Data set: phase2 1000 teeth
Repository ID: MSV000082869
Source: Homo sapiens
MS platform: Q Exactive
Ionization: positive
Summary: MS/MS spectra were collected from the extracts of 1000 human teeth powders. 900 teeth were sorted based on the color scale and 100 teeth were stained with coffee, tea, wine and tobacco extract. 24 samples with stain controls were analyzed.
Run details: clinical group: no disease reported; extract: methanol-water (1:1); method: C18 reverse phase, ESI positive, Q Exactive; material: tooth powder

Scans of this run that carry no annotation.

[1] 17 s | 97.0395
- 96.9216 (83)
- 97.0404 (1415)
- 97.0475 (10000)
- 97.0758 (1687)

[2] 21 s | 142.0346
- 82.0137 (770)
- 86.9926 (1456)
- 90.9475 (665)
- 100.0242 (6304)
- 101.0081 (321)
- 105.0031 (6226)
- 110.0085 (681)
- 113.9635 (885)
- 118.0347 (2092)
- 119.0187 (3948)
- 123.0136 (1442)
- 128.0190 (10000)
- 131.9739 (464)
- 137.0292 (991)
- 142.0347 (1926)

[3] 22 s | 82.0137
- 78.0369 (930)
- 80.0344 (7065)
- 82.0138 (10000)

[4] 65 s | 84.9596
- 84.9597 (10000)
- 85.0284 (1221)
- 85.0398 (1959)
- 85.0474 (2056)
- 85.0648 (426)
- 85.0760 (1390)

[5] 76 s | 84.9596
- 84.9199 (186)
- 84.9597 (10000)
- 85.0284 (1239)
- 85.0397 (2261)
- 85.0474 (2164)
- 85.0649 (788)
- 85.0758 (1511)
- 85.0843 (263)

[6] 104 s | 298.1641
- 81.0336 (422)
- 83.0491 (1417)
- 101.0596 (4788)
- 107.0728 (432)
- 108.0808 (576)
- 109.0521 (341)
- 111.0440 (387)
- 119.0723 (665)
- 120.0806 (698)
- 134.0963 (4993)
- 151.0990 (773)
- 152.1069 (10000)
- 262.1434 (487)
- 280.1540 (1925)
- 298.1678 (5562)

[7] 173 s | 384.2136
- 81.0333 (133)
- 105.0699 (304)
- 113.0597 (145)
- 133.0880 (303)
- 134.0960 (135)
- 135.9603 (151)
- 163.0376 (133)
- 165.0213 (3469)
- 183.1038 (698)
- 189.0570 (1093)
- 234.1117 (241)
- 242.0712 (190)
- 249.0877 (224)
- 315.7239 (156)
- 384.2144 (10000)

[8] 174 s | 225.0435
- 87.1141 (243)
- 163.0731 (259)
- 180.0653 (299)
- 180.1004 (394)
- 183.0912 (302)
- 183.1485 (458)
- 184.1526 (3604)
- 207.0541 (398)
- 225.0438 (10000)

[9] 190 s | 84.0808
- 84.0445 (10000)
- 84.0808 (2930)

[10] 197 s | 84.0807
- 84.0444 (10000)
- 84.0807 (2991)

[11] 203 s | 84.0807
- 76.9771 (507)
- 84.0807 (10000)

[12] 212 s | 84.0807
- 75.0868 (567)
- 84.0809 (10000)

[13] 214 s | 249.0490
- 201.0459 (1099)
- 219.0567 (10000)
- 249.0492 (2009)

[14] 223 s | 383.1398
- 113.0595 (10000)
- 159.0204 (505)
- 219.0568 (6326)
- 253.1539 (326)
- 341.0932 (992)
- 383.1418 (481)

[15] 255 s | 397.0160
- 107.0489 (462)
- 137.9057 (495)
- 149.0596 (330)
- 154.0775 (4685)
- 196.9344 (520)
- 214.9447 (1274)
- 232.9549 (365)
- 267.1223 (1091)
- 272.9651 (864)
- 274.9808 (2717)
- 292.9915 (375)
- 353.0280 (950)
- 369.0230 (10000)
- 397.0178 (4158)

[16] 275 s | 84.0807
- 84.0445 (10000)
- 84.0809 (3562)

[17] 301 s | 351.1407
- 119.0854 (1093)
- 120.0887 (1015)
- 121.0921 (315)
- 147.0802 (6758)
- 148.0836 (10000)
- 149.0865 (4619)

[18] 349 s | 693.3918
- 113.0594 (10000)
- 114.0627 (3950)
- 115.0642 (1294)

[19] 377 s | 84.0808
- 83.9596 (578)
- 84.0445 (10000)
- 84.0557 (3430)
- 84.0810 (6553)

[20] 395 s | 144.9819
- 100.1119 (2440)
- 103.9554 (1027)
- 121.9660 (10000)
- 144.9819 (819)

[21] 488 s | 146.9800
- 105.9535 (1003)
- 119.0854 (2695)
- 123.9642 (10000)
- 137.0960 (369)
- 146.9801 (775)

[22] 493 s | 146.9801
- 91.0540 (328)
- 105.9536 (1002)
- 119.0854 (2800)
- 123.9642 (10000)
- 137.0956 (303)
- 146.9801 (762)

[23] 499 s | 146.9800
- 105.9536 (820)
- 119.0854 (1862)
- 123.9642 (10000)
- 137.0959 (387)
- 146.9801 (694)

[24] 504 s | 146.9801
- 105.9536 (910)
- 119.0855 (1481)
- 123.9642 (10000)
- 146.9803 (805)

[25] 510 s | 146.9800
- 105.9537 (970)
- 119.0854 (1594)
- 123.9642 (10000)
- 146.9801 (784)

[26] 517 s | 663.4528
- 327.0775 (3201)
- 383.1403 (6021)
- 439.2027 (7925)
- 495.2653 (10000)
- 551.3278 (2925)
- 607.3906 (1689)
- 663.4528 (572)

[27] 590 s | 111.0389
- 77.9989 (673)
- 79.0179 (474)
- 83.0604 (450)
- 87.0040 (9170)
- 88.0041 (10000)
- 90.9474 (865)
- 94.0286 (431)
- 96.0093 (1160)
- 97.0094 (7954)
- 99.0136 (1343)
- 106.0146 (504)
- 108.9581 (505)

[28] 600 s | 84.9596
- 84.9115 (350)
- 84.9597 (10000)
- 85.0396 (2942)
- 85.0477 (1625)
- 85.0760 (2471)
- 85.0841 (479)
